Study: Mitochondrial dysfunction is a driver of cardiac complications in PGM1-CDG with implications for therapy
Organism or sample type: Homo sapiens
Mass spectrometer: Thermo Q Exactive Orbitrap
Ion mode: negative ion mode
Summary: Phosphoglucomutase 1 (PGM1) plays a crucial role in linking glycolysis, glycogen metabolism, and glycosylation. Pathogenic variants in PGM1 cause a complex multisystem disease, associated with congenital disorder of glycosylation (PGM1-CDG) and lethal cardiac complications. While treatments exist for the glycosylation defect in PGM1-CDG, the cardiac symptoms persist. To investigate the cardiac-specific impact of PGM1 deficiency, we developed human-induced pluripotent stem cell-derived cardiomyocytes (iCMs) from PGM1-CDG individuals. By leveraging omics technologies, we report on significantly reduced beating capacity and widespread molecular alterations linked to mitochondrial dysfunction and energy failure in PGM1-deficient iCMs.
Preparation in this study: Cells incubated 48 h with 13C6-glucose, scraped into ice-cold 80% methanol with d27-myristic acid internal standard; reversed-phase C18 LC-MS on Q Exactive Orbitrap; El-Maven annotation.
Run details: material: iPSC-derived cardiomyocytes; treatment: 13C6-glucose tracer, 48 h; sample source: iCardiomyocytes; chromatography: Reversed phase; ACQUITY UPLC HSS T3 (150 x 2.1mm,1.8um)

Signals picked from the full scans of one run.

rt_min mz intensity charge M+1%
0.78 235.974 1.9e8 1 6
0.78 234.976 1.4e8 - -
0.78 236.971 5.3e7 1 6
0.78 370.922 4.2e7 - -
0.81 116.929 3.4e7 - -
0.91 201.026 2.7e7 1 6
0.94 141.017 3.6e7 - -
0.95 141.017 1.0e8 - -
0.99 141.017 2.2e8 1 4
0.99 223.020 4.4e7 1 7
1.02 320.996 2.0e7 - -
1.03 141.017 2.1e8 - -
1.06 305.022 5.8e7 1 9
1.06 387.025 3.6e7 1 11
1.06 403.000 2.3e7 1 11
1.06 469.029 2.2e7 - -
1.06 320.996 2.2e7 1 9
1.06 485.003 1.9e7 1 13
1.08 141.017 2.2e8 1 5
1.18 141.017 1.5e8 - -
1.23 141.017 1.6e8 - -
1.29 141.017 1.7e8 - -
1.47 239.077 3.5e7 1 9
1.47 245.097 3.3e7 1 2
1.47 179.056 2.9e7 1 7
1.50 131.046 5.2e7 1 5
1.51 145.062 2.1e8 1 0
1.51 313.112 1.8e7 1 11
1.51 145.062 1.8e8 1 0
1.51 331.144 4.3e7 1 6
1.51 91.051 1.7e7 - -
1.52 130.051 2.7e7 1 5
1.53 304.134 3.4e7 1 4
1.53 185.076 2.8e7 - -
1.53 118.051 2.5e7 1 4
1.60 114.056 3.7e7 1 7
1.68 145.062 1.3e8 - -
1.68 131.046 4.0e7 1 5
1.68 331.144 2.9e7 1 6
1.70 114.056 1.6e7 - -
1.72 115.921 3.2e7 1 0
1.72 116.929 1.7e7 - -
1.74 116.929 1.9e7 - -
1.75 115.921 3.3e7 1 0
2.24 235.973 3.3e7 1 7
2.52 130.087 2.0e7 - -
2.61 130.087 2.5e7 1 0
2.68 130.087 2.4e7 - -
2.71 130.087 2.8e7 1 7
2.76 130.087 2.4e7 - -
2.93 130.087 1.9e7 - -
2.95 130.087 1.8e7 - -
2.99 130.087 2.0e7 - -
6.26 146.046 1.7e7 - -
6.36 146.046 4.6e7 - -
6.36 148.053 2.5e7 - -
6.39 148.053 3.4e7 - -
6.43 147.049 2.3e7 - -
6.44 146.046 8.8e7 - -
6.44 148.053 7.9e7 - -
6.47 149.056 3.4e7 1 1
6.47 150.059 2.8e7 - -
6.48 146.046 1.1e8 - -
6.52 148.053 7.3e7 - -
6.52 147.049 2.6e7 - -
6.55 150.059 3.0e7 - -
6.64 149.056 1.8e7 - -
6.67 148.053 3.1e7 - -
6.85 132.030 2.2e7 - -
6.88 116.929 1.6e7 - -
6.91 132.030 2.4e7 - -
6.96 132.030 2.9e7 - -
7.04 132.030 2.6e7 - -
7.14 141.017 2.1e7 - -
7.27 116.929 2.0e7 - -
7.41 141.017 2.5e7 - -
7.49 141.017 2.9e7 - -
7.66 141.017 3.1e7 - -
7.80 141.017 3.4e7 - -
7.80 116.929 2.7e7 - -
7.81 234.976 3.4e7 1 7
7.81 235.974 2.4e7 - -
7.82 141.017 3.3e7 - -
7.85 141.017 3.4e7 - -
7.90 116.929 3.0e7 - -
7.96 116.929 2.9e7 - -
8.03 141.017 3.7e7 - -
8.14 116.929 3.3e7 - -
8.20 116.929 2.8e7 - -
8.46 134.895 2.1e7 - -
8.64 134.895 4.2e7 - -
8.78 136.892 2.2e7 - -
8.79 96.970 3.6e7 - -
8.80 134.895 7.5e7 - -
8.82 96.970 5.3e7 - -
8.82 136.892 2.6e7 - -
8.83 96.970 6.2e7 - -
8.87 96.970 1.1e8 1 0
8.89 96.970 1.1e8 1 0
8.89 194.946 3.5e7 1 0
